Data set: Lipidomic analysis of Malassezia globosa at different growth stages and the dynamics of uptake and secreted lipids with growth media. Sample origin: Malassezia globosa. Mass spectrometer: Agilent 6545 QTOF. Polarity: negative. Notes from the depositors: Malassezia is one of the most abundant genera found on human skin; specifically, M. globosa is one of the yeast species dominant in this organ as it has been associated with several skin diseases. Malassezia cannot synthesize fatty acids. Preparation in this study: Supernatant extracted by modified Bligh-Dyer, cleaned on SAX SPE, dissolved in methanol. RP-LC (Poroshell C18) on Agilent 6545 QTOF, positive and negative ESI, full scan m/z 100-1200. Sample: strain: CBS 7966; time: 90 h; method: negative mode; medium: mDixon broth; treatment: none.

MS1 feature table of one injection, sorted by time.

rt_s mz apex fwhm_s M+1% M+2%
10 134.876 1.1e3 7 - -
15 175.024 9.6e2 4 - -
18 134.894 9.3e2 2 - -
19 175.022 1.0e3 4 - -
23 104.998 1.3e3 1 - -
23 205.013 1.7e3 5 - -
25 151.021 8.4e2 5 - -
31 121.041 1.2e3 3 - -
31 116.026 1.3e3 7 - -
31 157.872 1.2e3 4 - -
33 132.880 9.2e2 7 - -
34 202.019 1.2e3 9 - -
34 204.017 1.1e3 5 - -
36 221.025 9.3e2 5 - -
37 177.017 1.2e3 5 - -
38 174.828 1.1e3 3 - -
39 107.025 1.4e3 7 - -
40 956.975 1.1e3 7 - -
40 694.897 9.8e2 4 - -
41 326.188 1.2e3 2 - -
41 216.935 1.0e3 5 - -
41 709.912 8.9e2 4 57 -
41 102.957 8.8e2 3 - -
41 297.154 8.5e2 4 - -
41 132.923 8.4e2 8 - -
41 957.969 1.4e3 6 - -
41 218.931 1.2e3 3 - -
41 152.072 1.2e3 5 - -
41 682.912 1.1e3 4 44 -
42 339.201 1.9e3 4 - -
42 182.978 1.1e3 3 - -
42 648.945 8.6e2 4 - -
42 157.872 1.6e3 5 - -
42 708.912 1.4e3 4 - -
42 119.026 1.3e3 2 - -
42 121.041 9.4e2 2 - -
43 218.104 1.1e3 3 - -
43 143.901 8.9e2 2 - -
43 158.976 9.8e2 4 - -
44 115.921 1.3e3 2 - -
44 215.005 1.2e3 5 - -
44 107.013 8.5e2 3 - -
44 130.041 9.6e2 3 - -
44 119.948 8.8e2 3 - -
45 134.008 1.4e3 2 - -
45 160.008 1.1e3 2 - -
45 221.025 1.1e3 4 - -
45 153.016 8.8e2 2 - -
45 135.005 1.9e3 2 - -
45 225.796 1.3e3 4 - -
45 178.017 1.1e3 2 - -
45 161.004 1.1e3 3 - -
45 105.018 8.5e2 3 - -
46 969.006 1.0e3 7 - -
46 334.939 9.9e2 10 - -
46 274.972 9.4e2 6 - -
47 708.913 1.1e3 4 47 63
47 109.041 1.3e3 4 - -
48 187.098 1.7e3 2 - -
48 768.878 8.4e2 4 - -
48 203.017 1.3e3 11 - -
48 682.913 1.2e3 3 - -
49 374.997 1.3e3 3 - -
49 437.014 8.8e2 3 - -
49 152.035 1.3e3 3 - -
49 662.960 8.5e2 4 - -
50 384.002 9.2e2 2 - -
50 324.999 8.9e2 3 - -
50 348.998 8.7e2 4 - -
50 121.029 8.4e2 5 - -
50 106.041 1.1e3 1 - -
50 376.994 8.9e2 4 - -
50 201.113 1.1e3 4 - -
50 434.999 8.4e2 4 - -
51 363.972 8.7e2 3 - -
51 362.970 1.8e3 4 - -
51 203.130 8.5e2 2 - -
51 134.877 1.1e3 14 - -
51 696.929 9.2e2 4 46 -
52 394.998 1.0e3 4 - -
53 221.801 1.3e3 2 - -
53 166.908 9.6e2 7 - -
53 966.916 8.4e2 4 51 -
54 242.177 1.0e3 3 - -
54 311.170 1.8e3 6 - -
54 119.025 1.3e3 5 - -
54 130.996 1.0e3 3 - -
55 173.118 9.1e2 2 - -
55 127.897 8.6e2 3 - -
57 109.041 1.5e3 4 - -
58 161.005 8.5e2 11 - -
61 219.030 9.1e2 6 - -
61 218.031 9.1e2 5 - -
61 255.236 8.8e2 3 - -
61 151.020 9.7e2 3 - -
61 187.003 8.6e2 2 - -
62 220.027 1.4e3 1 - -
62 187.134 9.6e2 3 - -
63 134.009 1.1e3 2 - -
63 339.328 9.7e2 5 - -
64 248.025 8.5e2 4 - -
64 134.877 9.9e2 6 - -
64 174.024 8.8e2 3 - -
65 1055.867 1.7e3 12 - -
65 1053.869 1.7e3 14 - -
65 132.879 1.0e3 2 - -
66 116.025 1.4e3 2 - -
66 138.860 1.3e3 2 - -
66 232.763 9.3e2 6 - -
66 264.966 8.9e2 1 - -
67 284.269 1.0e3 9 - -
67 135.005 9.4e2 3 - -
68 129.021 9.5e2 2 - -
70 221.024 9.8e2 6 - -
73 391.286 1.1e3 2 - -
73 437.292 1.5e3 2 - -
73 175.003 1.1e3 2 - -
73 105.017 1.0e3 3 - -
74 177.017 1.3e3 7 - -
74 127.897 1.0e3 4 - -
74 179.013 1.0e3 6 - -
74 409.287 9.7e2 3 - -
75 236.106 1.3e3 3 - -
75 294.180 1.1e3 2 - -
75 203.016 1.3e3 2 - -
77 161.004 1.2e3 4 - -
77 346.870 8.6e2 2 - -
77 135.005 8.8e2 7 - -
77 146.908 8.8e2 7 - -
78 119.025 1.6e3 2 - -
81 202.019 1.6e3 14 - -
81 106.042 8.9e2 8 - -
82 160.009 1.1e3 2 - -
82 114.936 1.1e3 2 - -
82 983.994 9.6e2 7 - -
82 435.278 9.6e2 3 - -
82 174.829 1.4e3 3 - -
82 219.029 9.8e2 4 - -
83 107.025 1.7e3 7 - -
83 157.013 9.3e2 2 - -
83 392.290 1.2e3 4 - -
84 157.016 1.1e3 4 - -
84 239.129 1.1e3 4 - -
85 459.205 1.9e3 3 - -
85 121.041 8.5e2 5 - -
86 176.020 9.7e2 10 - -
87 175.022 9.1e2 4 - -
88 160.008 8.6e2 3 - -
88 436.308 1.4e3 3 36 -
89 132.880 9.2e2 3 - -
89 174.956 9.0e2 6 - -
89 132.021 8.8e2 1 - -
90 225.795 1.1e3 2 - -
90 326.188 8.9e2 1 - -
91 165.906 8.6e2 4 - -
91 339.328 8.6e2 4 - -
91 146.964 1.2e3 4 - -
92 265.149 1.8e3 4 - -
92 333.208 1.1e3 3 - -
93 134.037 9.5e2 4 - -
94 805.986 8.4e2 4 - -
95 157.872 1.1e3 5 - -
96 177.017 1.1e3 2 - -
96 106.041 9.2e2 9 - -
97 969.009 9.2e2 10 - -
99 1036.996 9.6e2 4 - -
99 206.014 9.6e2 4 - -
100 220.028 1.3e3 1 - -
100 182.921 9.0e2 8 - -
101 203.016 1.5e3 11 - -
103 264.966 8.5e2 22 - -
104 233.010 8.8e2 6 - -
105 179.013 1.0e3 6 - -
105 248.025 8.7e2 4 - -
105 389.271 1.3e3 2 - -
106 182.989 8.5e2 1 - -
106 134.877 9.6e2 30 - -
109 155.874 1.3e3 21 - -
110 116.026 1.3e3 5 - -
115 157.871 1.2e3 2 - -
115 132.021 8.7e2 4 - -
115 202.019 1.4e3 4 - -
116 163.908 8.7e2 7 - -
117 1055.867 1.5e3 6 21 -
118 1053.870 1.4e3 6 - -
118 220.027 9.8e2 9 - -
119 121.041 9.2e2 3 - -
121 542.297 1.3e3 3 - -
121 264.966 1.0e3 2 - -
121 476.264 9.8e2 3 - -
121 506.299 8.5e2 3 - -
121 265.149 1.5e3 4 - -
121 593.294 1.3e3 3 45 -
121 478.303 1.1e3 3 - -
121 514.330 9.0e2 3 - -
121 579.298 8.7e2 3 - -
122 293.179 1.9e3 2 - -
122 434.297 1.7e3 3 - -
122 454.283 1.6e3 3 36 -
122 139.007 1.5e3 4 - -
122 827.587 1.1e3 2 - -
122 463.289 1.8e3 3 36 -
122 505.280 1.7e3 3 - -
122 471.271 1.2e3 2 - -
122 809.577 1.2e3 3 67 35
122 480.303 1.1e3 3 - -
122 421.228 1.1e3 3 - -
122 505.297 1.7e3 2 - -
122 498.290 9.5e2 3 - -
122 507.294 8.6e2 4 - -
123 449.245 9.9e2 4 42 69
124 109.041 1.5e3 6 - -
125 220.027 1.0e3 6 - -
125 130.997 8.4e2 8 - -
127 157.015 1.1e3 5 - -
128 315.255 1.9e3 3 - -
128 177.017 1.2e3 2 - -
128 132.880 8.5e2 10 - -
129 155.874 1.3e3 9 - -
129 248.024 9.3e2 5 - -
131 219.030 1.1e3 2 - -
131 129.022 8.8e2 4 - -
132 221.025 9.5e2 6 - -
133 176.020 1.0e3 11 - -
136 233.007 8.5e2 1 - -
136 119.025 1.4e3 10 - -
137 146.965 1.3e3 4 - -
137 107.025 1.5e3 5 - -
138 105.017 9.7e2 4 - -
142 232.014 1.0e3 2 - -
142 1053.868 1.5e3 46 - -
142 221.023 8.7e2 2 - -
143 146.965 9.5e2 3 - -
143 104.997 8.4e2 3 - -
143 163.908 9.6e2 5 - -
143 138.860 8.4e2 13 - -
144 233.009 1.1e3 2 - -
144 157.871 9.8e2 5 - -
145 179.015 8.9e2 6 - -
145 271.229 1.9e3 4 - -
145 113.003 1.1e3 3 - -
145 180.923 9.8e2 3 - -
146 161.004 1.1e3 2 - -
146 134.876 9.9e2 6 - -
146 121.041 9.7e2 2 - -
147 182.989 1.2e3 4 - -
147 246.027 8.6e2 4 - -
148 116.026 1.2e3 7 - -
150 249.021 1.0e3 3 - -
150 166.908 9.0e2 14 - -
150 221.026 9.3e2 5 - -
153 247.023 9.6e2 9 - -
154 163.908 9.1e2 3 - -
156 174.828 1.8e3 8 - -
157 106.041 8.7e2 2 - -
158 175.004 9.7e2 4 - -
158 218.034 8.9e2 3 - -
158 249.020 8.7e2 7 - -
158 174.025 9.5e2 5 - -
159 171.831 1.8e3 5 - -
159 1057.861 9.1e2 4 - -
160 174.007 9.1e2 9 - -
161 132.879 9.5e2 13 - -
162 105.017 8.7e2 3 - -
163 130.996 1.3e3 1 - -
163 221.025 1.0e3 3 - -
163 120.057 1.0e3 1 - -
164 264.966 8.8e2 8 - -
166 161.004 9.5e2 7 - -
167 146.966 1.5e3 5 - -
169 109.041 1.4e3 6 - -
170 138.860 9.0e2 7 - -
171 249.020 1.1e3 3 - -
172 246.026 9.8e2 8 - -
172 221.025 1.3e3 8 - -
172 419.280 9.2e2 3 - -
174 182.988 9.6e2 3 - -
175 177.016 1.2e3 2 - -
176 1055.866 1.5e3 18 - -
176 157.872 1.1e3 6 - -
178 284.268 1.0e3 2 - -
180 204.017 1.8e3 4 - -
181 248.025 1.3e3 2 - -
182 105.017 1.2e3 3 - -
182 336.255 9.3e2 3 - -
183 116.026 1.4e3 2 - -
184 179.013 9.1e2 9 - -
186 173.830 8.5e2 5 - -
190 149.005 9.6e2 5 - -
192 129.021 1.1e3 5 - -
194 146.965 1.0e3 4 - -
194 219.030 9.7e2 6 - -
195 177.017 1.5e3 3 - -
195 179.014 1.0e3 3 - -
195 180.923 9.6e2 4 - -
195 247.022 8.4e2 2 - -
197 247.025 9.8e2 4 - -
197 297.244 1.1e3 3 - -
200 182.921 9.0e2 3 - -
203 293.178 1.1e3 3 - -
204 105.017 1.0e3 3 - -
205 375.292 1.4e3 3 - -
205 116.933 8.5e2 5 - -
206 182.988 1.1e3 4 - -
206 134.876 8.5e2 3 - -
206 113.003 9.4e2 4 - -
207 132.021 9.3e2 2 - -
207 249.021 1.3e3 2 - -
209 221.024 1.2e3 1 - -
210 109.041 1.3e3 7 - -
210 165.906 9.5e2 3 - -
210 174.828 1.6e3 8 - -
210 248.024 9.5e2 5 - -
211 176.020 1.0e3 9 - -
213 146.965 1.1e3 6 - -
215 130.996 1.0e3 12 - -
215 233.009 1.0e3 5 - -
216 135.005 8.5e2 12 - -
218 247.023 1.2e3 2 - -
220 119.025 1.2e3 3 - -
220 247.026 9.3e2 3 - -
225 219.029 1.1e3 8 - -
225 138.860 8.6e2 7 - -
226 160.008 9.2e2 5 - -
226 106.041 9.0e2 6 - -
226 103.002 8.7e2 7 - -
226 223.020 1.0e3 2 - -
227 232.012 1.0e3 2 - -
227 105.017 1.1e3 5 - -
229 246.025 1.2e3 2 - -
229 182.988 9.4e2 5 - -
229 129.020 9.0e2 4 - -
230 161.004 8.9e2 8 - -
230 109.041 1.2e3 10 - -
230 134.036 8.8e2 2 - -
231 148.008 8.9e2 2 - -
231 132.021 1.0e3 4 - -
232 132.013 1.7e3 4 - -
232 121.041 8.4e2 3 - -
233 116.026 1.8e3 2 - -
233 127.897 1.0e3 4 - -
233 247.023 9.6e2 12 - -
233 221.024 1.7e3 2 - -
234 155.874 1.2e3 6 - -
235 130.000 1.0e3 5 - -
236 264.967 1.1e3 4 - -
236 119.025 1.3e3 3 - -
236 112.006 8.5e2 2 - -
237 130.997 1.6e3 2 - -
237 174.025 1.2e3 7 - -
237 966.953 8.8e2 1 - -
238 178.017 8.5e2 5 - -
239 293.178 8.5e2 3 - -
240 225.796 9.3e2 8 - -
240 246.027 8.6e2 17 - -
242 965.934 1.1e3 2 - -
242 217.035 9.1e2 4 - -
242 220.027 1.2e3 5 - -
245 121.041 1.1e3 3 - -
245 132.021 8.9e2 4 - -
245 180.923 8.6e2 9 - -
246 247.024 1.4e3 9 - -
248 160.010 8.7e2 6 - -
249 207.010 8.5e2 3 - -
250 174.024 1.1e3 5 - -
253 107.026 1.6e3 1 - -
254 127.897 9.7e2 8 - -
254 116.026 1.1e3 4 - -
254 146.013 8.8e2 11 - -
254 146.966 8.6e2 2 - -
254 338.272 1.5e3 3 - -
256 233.009 1.2e3 3 - -
258 161.005 9.9e2 12 - -
259 171.831 1.8e3 2 - -
260 138.860 1.2e3 1 - -
260 255.234 1.3e3 6 - -
260 104.021 1.0e3 5 - -
261 246.026 1.1e3 9 - -
261 419.302 9.4e2 5 - -
261 113.003 9.2e2 14 - -
262 465.308 1.5e3 4 - -
262 187.004 1.1e3 3 - -
263 109.041 1.2e3 2 - -
263 104.001 8.8e2 3 - -
263 207.009 8.5e2 5 - -
264 157.871 1.2e3 4 - -
266 130.996 1.6e3 10 - -
267 105.017 1.3e3 6 - -
267 129.021 1.3e3 6 - -
267 179.013 9.9e2 3 - -
268 271.229 1.4e3 4 30 -
268 248.024 1.4e3 11 - -
269 247.024 1.1e3 4 - -
271 155.874 9.0e2 12 - -
272 219.029 1.6e3 4 - -
272 116.026 1.6e3 7 - -
273 146.908 9.3e2 3 - -
275 149.004 9.9e2 6 - -
277 206.014 1.0e3 1 - -
278 109.041 1.6e3 7 - -
